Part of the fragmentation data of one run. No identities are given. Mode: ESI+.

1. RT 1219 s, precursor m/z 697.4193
peakList = [
    (211.063, 0.229),
    (267.076, 0.079),
    (331.154, 0.088),
    (353.226, 0.189),
    (367.168, 0.240),
    (367.185, 0.551),
    (367.205, 0.072),
    (369.198, 0.790),
    (385.169, 0.048),
    (697.411, 1.000)
]

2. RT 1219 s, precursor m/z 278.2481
peakList = [
    (55.936, 0.068),
    (67.059, 0.296),
    (79.050, 0.201),
    (84.961, 0.167),
    (93.072, 0.218),
    (134.110, 0.105),
    (147.085, 0.055),
    (203.129, 0.581),
    (219.172, 1.000),
    (219.183, 0.598)
]

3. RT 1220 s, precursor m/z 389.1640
peakList = [
    (73.052, 0.206),
    (111.048, 0.203),
    (114.988, 0.310),
    (191.002, 0.222),
    (207.034, 0.324),
    (250.957, 0.382),
    (251.972, 0.230),
    (268.003, 1.000),
    (282.057, 0.324),
    (356.080, 0.334)
]

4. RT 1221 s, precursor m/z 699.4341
peakList = [
    (211.064, 0.081),
    (251.096, 0.083),
    (333.174, 0.199),
    (351.184, 0.063),
    (369.193, 1.000),
    (699.430, 0.710)
]

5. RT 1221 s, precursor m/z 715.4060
peakList = [
    (227.035, 0.496),
    (267.067, 0.632),
    (349.144, 0.506),
    (350.143, 0.129),
    (367.154, 0.639),
    (368.158, 0.097),
    (385.166, 1.000),
    (386.161, 0.099),
    (558.287, 0.069),
    (715.402, 0.692)
]

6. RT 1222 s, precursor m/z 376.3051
peakList = [
    (107.086, 0.205),
    (160.079, 1.000),
    (186.054, 0.270),
    (211.062, 0.861),
    (226.104, 0.892),
    (271.988, 0.978)
]

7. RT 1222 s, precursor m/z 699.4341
peakList = [
    (211.064, 0.075),
    (251.095, 0.112),
    (333.174, 0.188),
    (351.185, 0.074),
    (369.195, 1.000),
    (699.436, 0.638)
]

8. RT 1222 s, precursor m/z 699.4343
peakList = [
    (211.064, 0.057),
    (251.095, 0.130),
    (333.175, 0.182),
    (351.185, 0.094),
    (369.195, 1.000),
    (699.436, 0.740)
]

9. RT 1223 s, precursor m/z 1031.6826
peakList = [
    (369.199, 0.248),
    (370.197, 0.292),
    (371.207, 0.061),
    (699.438, 0.281),
    (699.481, 0.057),
    (700.412, 0.441),
    (700.445, 0.806),
    (701.419, 0.622),
    (701.452, 1.000)
]

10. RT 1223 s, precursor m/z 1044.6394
peakList = [
    (367.155, 0.085),
    (385.166, 0.106),
    (478.198, 0.089),
    (557.276, 0.068),
    (560.267, 0.073),
    (596.285, 0.131),
    (678.390, 0.070),
    (696.378, 0.097),
    (696.405, 0.076),
    (714.400, 1.000)
]

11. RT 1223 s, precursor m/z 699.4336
peakList = [
    (211.064, 0.057),
    (251.094, 0.125),
    (333.173, 0.188),
    (351.183, 0.083),
    (369.194, 1.000),
    (699.434, 0.618)
]

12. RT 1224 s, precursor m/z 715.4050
peakList = [
    (227.035, 0.302),
    (267.067, 1.000),
    (268.069, 0.103),
    (349.146, 0.515),
    (350.151, 0.086),
    (367.155, 0.515),
    (368.156, 0.073),
    (385.168, 0.877),
    (386.169, 0.116),
    (715.406, 0.760)
]

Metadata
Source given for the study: vinegar
MS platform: Agilent 5977B,  TripleTOF5600
Sample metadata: material: commercial vinegar
Study: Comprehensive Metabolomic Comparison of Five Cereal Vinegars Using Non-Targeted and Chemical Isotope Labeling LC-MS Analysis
